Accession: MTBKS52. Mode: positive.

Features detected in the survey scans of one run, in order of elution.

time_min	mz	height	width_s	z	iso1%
16.83	555.447	1.6e1	4	-	-
16.83	686.436	1.4e1	3	-	-
16.83	112.108	1.3e1	4	-	-
16.84	597.599	5.1e1	7	-	-
16.84	689.656	4.8e1	6	-	-
16.84	714.677	3.1e1	8	-	-
16.84	726.663	2.5e1	4	-	-
16.84	495.466	2.4e1	5	-	-
16.84	559.494	3.1e1	6	-	-
16.84	499.509	1.7e1	5	-	-
16.84	739.680	1.6e1	4	-	-
16.85	526.526	7.3e1	43	-	-
16.85	659.612	5.5e1	12	-	-
16.85	512.506	5.4e1	8	-	-
16.85	716.692	4.3e1	8	-	-
16.85	146.982	3.9e1	8	-	-
16.85	102.129	1.2e1	5	-	-
16.86	567.552	6.1e1	7	-	-
16.86	637.626	6.0e1	3	-	-
16.86	642.586	5.9e1	4	-	-
16.86	599.512	4.1e1	10	-	-
16.86	657.589	4.1e1	5	-	-
16.86	669.604	3.3e1	5	-	-
16.86	490.430	2.2e1	4	-	-
16.86	170.093	1.8e1	6	-	-
16.87	591.560	6.8e1	8	-	-
16.87	635.621	6.2e1	6	-	-
16.87	661.620	5.6e1	5	-	-
16.87	560.501	5.4e1	6	-	-
16.87	572.516	4.6e1	4	-	-
16.87	541.107	4.4e1	3	-	-
16.87	555.560	3.8e1	7	-	-
16.87	584.492	3.7e1	8	-	-
16.87	157.084	3.3e1	12	-	-
16.87	685.414	2.8e1	6	-	-
16.87	707.708	2.4e1	7	-	-
16.87	746.744	2.1e1	5	-	-
16.87	471.332	1.8e1	7	-	-
16.88	522.499	6.4e1	5	-	-
16.88	589.542	5.8e1	16	-	-
16.88	700.663	5.3e1	15	-	-
16.88	528.536	3.8e1	5	-	-
16.88	655.581	3.5e1	4	-	-
16.88	702.851	3.3e1	5	-	-
16.88	542.114	2.9e1	3	-	-
16.88	500.505	2.4e1	6	-	-
16.88	816.741	1.2e1	3	-	-
16.89	639.637	5.1e1	4	-	-
16.89	643.577	5.0e1	8	-	-
16.89	470.465	2.4e1	5	-	-
16.89	651.519	2.0e1	4	-	-
16.90	520.481	4.7e1	12	-	-
16.90	523.492	4.5e1	6	-	-
16.90	702.860	3.8e1	8	-	-
16.90	504.433	2.4e1	4	-	-
16.90	567.560	7.1e1	8	-	-
16.90	651.641	6.3e1	7	-	-
16.90	666.663	5.6e1	3	-	-
16.90	443.326	4.3e1	4	-	-
16.90	613.524	3.9e1	3	-	-
16.90	452.406	2.1e1	8	-	-
16.90	186.145	2.0e1	6	-	-
16.91	656.605	6.5e1	6	-	-
16.91	687.639	3.9e1	6	-	-
16.91	730.701	3.7e1	9	-	-
16.91	545.468	3.3e1	5	-	-
16.91	103.957	3.1e1	3	-	-
16.91	531.374	2.5e1	5	-	-
16.91	490.425	2.2e1	3	-	-
16.91	485.362	2.1e1	2	-	-
16.91	147.934	1.6e1	7	-	-
16.91	499.389	1.4e1	4	-	-
16.92	548.506	7.3e1	5	-	-
16.92	645.600	6.6e1	5	-	-
16.92	530.841	2.3e1	8	-	-
16.92	111.021	1.7e1	5	-	-
16.93	688.647	6.7e1	6	-	-
16.93	631.579	6.1e1	6	-	-
16.93	666.679	5.6e1	4	-	-
16.93	547.492	3.8e1	7	-	-
16.93	494.466	3.7e1	7	-	-
16.94	362.923	7.1e1	11	-	-
16.94	676.654	6.8e1	5	-	-
16.94	663.640	5.5e1	10	-	-
16.94	559.485	4.0e1	6	-	-
16.94	605.892	2.8e1	5	-	-
16.94	537.905	2.4e1	9	-	-
16.94	462.845	1.4e1	5	-	-
16.95	617.571	5.2e1	3	-	-
16.95	643.571	5.1e1	4	-	-
16.95	532.467	4.8e1	5	-	-
16.95	583.596	4.3e1	7	-	-
16.95	725.665	1.7e1	7	-	-
16.95	149.024	1.5e1	6	-	-
16.95	678.671	6.4e1	8	-	-
16.95	628.562	5.7e1	7	-	-
16.95	537.510	4.8e1	9	-	-
16.95	414.271	4.7e1	6	-	-
16.95	549.509	4.4e1	8	-	-
16.95	129.990	4.3e1	20	-	-
16.95	541.546	3.2e1	9	-	-
16.95	514.526	3.0e1	5	-	-
16.96	672.626	5.7e1	3	-	-
16.96	714.674	5.0e1	9	-	-
16.96	601.526	4.6e1	3	-	-
16.96	542.557	4.3e1	11	-	-
16.96	634.859	3.8e1	5	-	-
16.96	544.485	3.6e1	6	-	-
16.96	492.445	2.7e1	6	-	-
16.96	355.287	2.5e1	4	-	-
16.96	809.849	2.1e1	5	-	-
16.96	136.019	1.8e1	5	-	-
16.97	569.582	5.0e1	3	-	-
16.97	146.981	3.5e1	3	-	-
16.97	742.698	2.9e1	4	-	-
16.97	102.126	1.6e1	6	-	-
16.98	157.083	3.9e1	11	-	-
16.99	673.633	4.5e1	4	-	-
16.99	487.369	4.2e1	6	-	-
16.99	720.735	3.7e1	4	-	-
16.99	584.599	3.6e1	5	-	-
16.99	906.824	2.2e1	5	-	-
17.00	322.319	7.1e1	4	-	-
17.00	697.644	6.2e1	6	-	-
17.00	633.604	5.6e1	4	-	-
17.00	613.531	3.4e1	2	-	-
17.01	443.331	4.8e1	22	-	-
17.01	498.903	4.4e1	6	-	-
17.01	341.351	3.4e1	4	-	-
17.01	284.183	4.7e1	3	-	-
17.01	685.436	4.4e1	6	-	-
17.02	566.889	4.9e1	6	-	-
17.02	518.464	3.8e1	4	-	-
17.02	484.487	3.6e1	10	-	-
17.02	673.880	2.6e1	7	-	-
17.02	427.307	2.2e1	4	-	-
17.03	469.920	4.7e1	9	-	-
17.03	750.763	3.0e1	7	-	-
17.03	197.974	1.9e1	13	-	-
17.04	712.676	3.9e1	12	-	-
17.04	504.445	2.6e1	3	-	-
17.04	495.463	2.6e1	6	-	-
17.05	623.613	7.5e1	21	-	-
17.05	393.299	5.7e1	7	-	-
17.05	411.343	3.9e1	5	-	-
17.05	511.495	3.9e1	16	-	-
17.05	509.483	3.7e1	6	-	-
17.05	537.909	3.1e1	5	-	-
17.05	754.713	3.1e1	9	-	-
17.05	470.464	2.8e1	4	-	-
17.06	512.514	6.4e1	9	-	-
17.06	570.584	6.1e1	14	-	-
17.06	689.668	5.3e1	3	-	-
17.06	691.679	5.0e1	7	-	-
17.06	482.452	4.0e1	4	-	-
17.06	713.661	3.3e1	3	-	-
17.06	530.829	2.8e1	9	-	-
17.06	768.746	2.7e1	6	-	-
17.06	103.955	2.4e1	9	-	-
17.06	419.306	1.4e1	3	-	-
17.06	700.663	6.6e1	5	-	-
17.06	599.507	5.4e1	4	-	-
17.06	585.493	3.8e1	6	-	-
17.06	715.677	3.7e1	3	-	-
17.06	742.687	3.6e1	5	-	-
17.06	149.931	1.8e1	4	-	-
17.07	686.650	7.0e1	6	-	-
17.07	615.555	6.6e1	9	-	-
17.07	539.525	6.3e1	3	-	-
17.07	657.598	6.1e1	11	-	-
17.07	537.514	6.0e1	7	-	-
17.07	587.528	5.7e1	7	-	-
17.07	696.633	5.6e1	5	-	-
17.07	523.490	5.2e1	12	-	-
17.07	528.542	4.2e1	12	-	-
17.07	497.476	3.9e1	12	-	-
17.07	744.729	3.5e1	7	1	60
17.07	480.450	3.5e1	7	-	-
17.07	501.392	1.7e1	3	-	-
17.08	637.632	7.4e1	13	-	-
17.08	598.603	5.8e1	10	-	-
17.08	728.702	4.6e1	2	-	-
17.08	748.729	3.6e1	5	-	-
17.08	507.472	3.6e1	6	-	-
17.08	505.434	2.4e1	6	-	-
17.08	313.232	2.0e1	4	-	-
17.08	598.835	1.8e1	2	-	-
17.09	639.648	5.6e1	4	-	-
17.09	498.496	5.0e1	4	-	-
17.09	326.874	3.0e1	5	-	-
17.09	429.312	2.9e1	4	-	-
17.10	700.651	7.2e1	3	-	-
17.10	551.525	7.1e1	26	-	-
17.10	443.327	5.5e1	5	-	-
17.10	671.619	5.2e1	14	-	-
17.10	533.480	4.6e1	5	-	-
17.10	470.464	2.7e1	7	-	-
17.11	659.610	7.1e1	6	-	-
17.11	702.681	6.8e1	7	-	-
17.11	512.508	6.8e1	9	-	-
17.11	673.622	6.7e1	14	-	-
17.11	661.639	6.4e1	6	-	-
17.11	703.670	5.9e1	5	-	-
17.11	732.709	5.7e1	6	-	-
17.11	719.691	4.5e1	7	-	-
17.11	341.262	3.3e1	3	-	-
17.11	756.711	3.2e1	7	-	-
17.11	478.432	2.8e1	5	-	-
17.11	368.396	2.5e1	5	-	-
17.11	663.644	7.4e1	7	-	-
17.11	718.706	6.7e1	5	-	-
17.11	704.698	6.7e1	13	-	-
17.11	561.505	6.2e1	42	-	-
17.11	702.857	5.8e1	11	-	-
17.11	613.535	4.7e1	6	-	-
17.11	506.455	4.6e1	5	-	-
17.11	683.616	3.9e1	10	-	-
17.11	766.716	3.0e1	5	-	-
17.11	391.279	2.6e1	6	-	-
17.11	666.796	2.5e1	6	-	-
17.12	510.497	7.2e1	18	-	-
17.12	586.526	7.2e1	13	-	-
17.12	566.881	7.1e1	15	-	-
17.12	508.481	6.9e1	27	-	-
17.12	687.640	5.4e1	7	-	-
17.12	558.494	5.2e1	5	-	-
17.12	327.242	1.8e1	5	-	-
17.12	170.094	1.8e1	8	-	-
17.13	670.612	6.7e1	15	-	-
17.13	544.481	4.5e1	18	-	-
17.13	655.577	4.3e1	5	-	-
17.13	639.660	3.9e1	5	-	-
17.13	760.759	3.8e1	9	-	-
17.13	792.775	1.5e1	5	-	-
17.14	600.536	7.0e1	5	-	-
17.14	575.531	6.1e1	4	-	-
17.14	634.863	5.2e1	8	-	-
17.14	731.700	3.5e1	4	-	-
17.14	464.418	3.1e1	3	-	-
17.14	136.026	1.4e1	7	-	-
17.15	680.693	7.1e1	5	-	-
17.15	520.477	6.1e1	11	-	-
17.15	523.495	5.3e1	7	-	-
17.15	355.276	4.5e1	5	-	-
17.15	838.824	3.9e1	9	-	-
17.15	543.463	3.4e1	5	-	-
17.15	619.427	2.6e1	10	-	-
17.15	147.931	1.8e1	4	-	-
17.16	498.892	7.1e1	8	-	-
17.16	734.761	6.3e1	5	-	-
17.16	587.514	5.6e1	13	-	-
17.16	547.493	4.6e1	3	-	-
17.16	556.573	4.5e1	8	-	-
17.16	129.986	4.3e1	7	-	-
17.16	537.899	3.1e1	6	-	-
17.16	870.785	3.1e1	8	-	-
17.16	713.655	2.8e1	4	-	-
17.16	499.506	2.0e1	4	-	-
17.17	482.459	5.5e1	5	-	-
17.17	611.626	5.1e1	6	-	-
17.17	698.653	5.9e1	5	-	-
17.17	525.514	5.4e1	3	-	-
17.17	730.718	4.6e1	4	-	-
17.17	668.590	4.5e1	4	-	-
17.17	484.478	4.2e1	5	-	-
17.17	752.516	3.4e1	4	-	-
17.17	103.959	2.3e1	6	-	-
17.18	665.654	6.6e1	7	-	-
17.18	441.295	4.6e1	4	-	-
17.18	732.728	4.2e1	6	-	-
17.18	612.531	4.0e1	8	-	-
17.18	1006.741	2.5e1	6	-	-
17.19	684.632	7.0e1	18	-	-
17.19	537.515	6.0e1	6	-	-
17.19	535.486	5.4e1	3	-	-
17.19	469.926	5.1e1	16	-	-
17.19	737.547	4.9e1	5	-	-
17.19	545.471	4.1e1	7	-	-
17.19	486.497	2.9e1	9	-	-
17.19	467.430	1.7e1	5	-	-
17.19	136.019	1.6e1	10	-	-
17.20	701.405	6.0e1	8	-	-
17.20	731.491	5.8e1	7	-	-
17.20	838.812	3.8e1	4	-	-
17.20	515.419	2.3e1	4	-	-
17.21	777.525	6.1e1	4	1	53
17.21	570.577	6.0e1	6	-	-
17.21	634.872	5.9e1	11	-	-
17.21	753.417	5.8e1	6	-	-
17.21	514.523	3.6e1	7	-	-
17.21	490.438	2.4e1	5	-	-
17.21	773.784	2.2e1	5	-	-
17.22	144.985	6.9e1	4	-	-
17.22	547.495	4.6e1	4	-	-
17.22	575.402	3.8e1	7	-	-
17.22	778.543	3.7e1	5	-	-
17.22	488.381	3.1e1	5	-	-
17.22	102.090	2.5e1	8	-	-
17.22	369.296	1.5e1	5	-	-
17.22	563.520	6.2e1	3	-	-
17.22	573.501	5.3e1	8	-	-
17.22	714.675	5.3e1	9	-	-
17.22	1083.764	4.3e1	5	1	93
17.22	605.890	3.5e1	12	-	-
17.22	741.863	3.3e1	14	-	-
17.22	492.454	3.3e1	4	-	-
17.22	768.728	1.9e1	3	-	-
17.23	510.493	7.4e1	9	-	-
17.23	496.477	6.2e1	19	-	-
17.23	597.604	6.1e1	5	-	-
17.23	413.263	5.5e1	6	-	-
17.23	613.531	5.5e1	4	-	-
17.23	599.522	5.2e1	5	-	-
17.23	555.554	5.0e1	9	-	-
17.23	480.446	3.1e1	4	-	-
17.23	456.452	2.1e1	17	-	-
17.24	498.901	7.1e1	5	-	-
17.24	643.578	6.2e1	5	-	-
17.24	625.638	5.3e1	5	-	-
17.24	570.592	5.1e1	6	-	-
17.24	906.807	2.7e1	8	-	-
17.24	450.395	2.6e1	8	-	-
17.24	625.515	2.5e1	5	-	-
17.24	341.252	2.0e1	4	-	-
17.25	668.631	6.8e1	5	-	-
17.25	583.594	6.4e1	9	-	-
17.25	494.469	4.9e1	16	-	-
17.25	530.459	3.9e1	7	-	-
17.25	673.877	3.5e1	13	-	-
17.25	756.700	2.7e1	4	-	-
17.25	515.530	2.0e1	6	-	-
17.26	525.514	5.5e1	5	-	-
17.26	728.690	5.4e1	3	-	-
17.26	519.467	3.9e1	7	-	-
17.26	129.989	3.4e1	4	-	-
17.26	341.261	3.1e1	10	-	-
17.26	429.311	2.8e1	6	-	-
17.26	452.406	2.3e1	5	-	-
17.26	197.978	1.4e1	3	-	-
17.27	706.696	7.5e1	4	-	-
17.27	690.665	7.2e1	4	-	-
17.27	520.485	6.3e1	12	-	-
17.27	716.690	5.9e1	17	-	-
17.27	732.704	5.8e1	3	-	-
17.27	669.602	5.5e1	5	-	-
17.27	535.493	5.3e1	6	-	-
17.27	468.438	3.4e1	4	-	-
17.28	422.329	7.5e1	8	-	-
17.28	654.604	7.2e1	5	-	-
17.28	575.520	5.9e1	5	-	-
17.28	482.446	4.8e1	5	-	-
17.28	744.716	4.2e1	6	1	71
17.28	727.684	3.3e1	5	-	-
17.28	698.226	2.7e1	4	-	-
17.28	243.942	1.6e1	4	-	-
17.28	273.165	1.5e1	6	-	-
17.28	704.694	7.0e1	3	-	-
17.28	549.508	6.1e1	14	-	-
17.28	687.643	5.5e1	4	-	-
17.28	573.516	3.9e1	4	-	-
17.28	513.531	2.8e1	3	-	-
17.28	393.298	2.7e1	4	-	-
17.28	760.745	2.6e1	3	-	-
17.28	476.420	2.4e1	6	-	-
17.29	642.580	7.5e1	5	-	-
17.29	634.877	6.4e1	4	-	-
17.29	712.661	4.2e1	6	-	-
17.29	441.310	4.2e1	6	-	-
17.29	401.929	3.6e1	6	-	-
17.29	467.419	2.7e1	4	-	-
17.29	786.767	2.6e1	5	-	-
17.30	512.510	7.0e1	18	-	-
17.30	677.663	6.9e1	8	-	-
17.30	665.673	5.5e1	5	-	-
17.30	355.283	5.4e1	4	-	-
17.30	699.621	5.1e1	3	-	-
17.30	870.770	3.0e1	5	-	-
17.30	466.429	2.8e1	5	-	-
17.30	1006.759	2.7e1	5	-	-
17.30	103.956	2.4e1	6	-	-
17.31	637.630	7.5e1	9	-	-
17.31	539.529	6.0e1	9	-	-
17.31	615.544	5.9e1	2	-	-
17.31	639.650	5.3e1	10	-	-
17.31	742.718	3.6e1	4	-	-
17.31	726.683	3.2e1	4	-	-
17.31	684.192	2.6e1	7	-	-
17.32	629.564	7.0e1	27	-	-
17.32	413.271	6.5e1	6	-	-
17.32	701.653	5.8e1	6	-	-
17.32	518.464	4.5e1	26	-	-
17.32	732.715	4.2e1	5	-	-
17.33	721.586	5.4e1	4	-	-
17.33	528.538	3.9e1	2	-	-
17.33	452.418	2.4e1	5	-	-
17.33	472.472	2.2e1	6	-	-
17.33	768.705	1.8e1	4	-	-
17.33	702.859	6.1e1	6	-	-
17.33	583.586	5.8e1	6	-	-
17.33	640.560	4.9e1	4	-	-
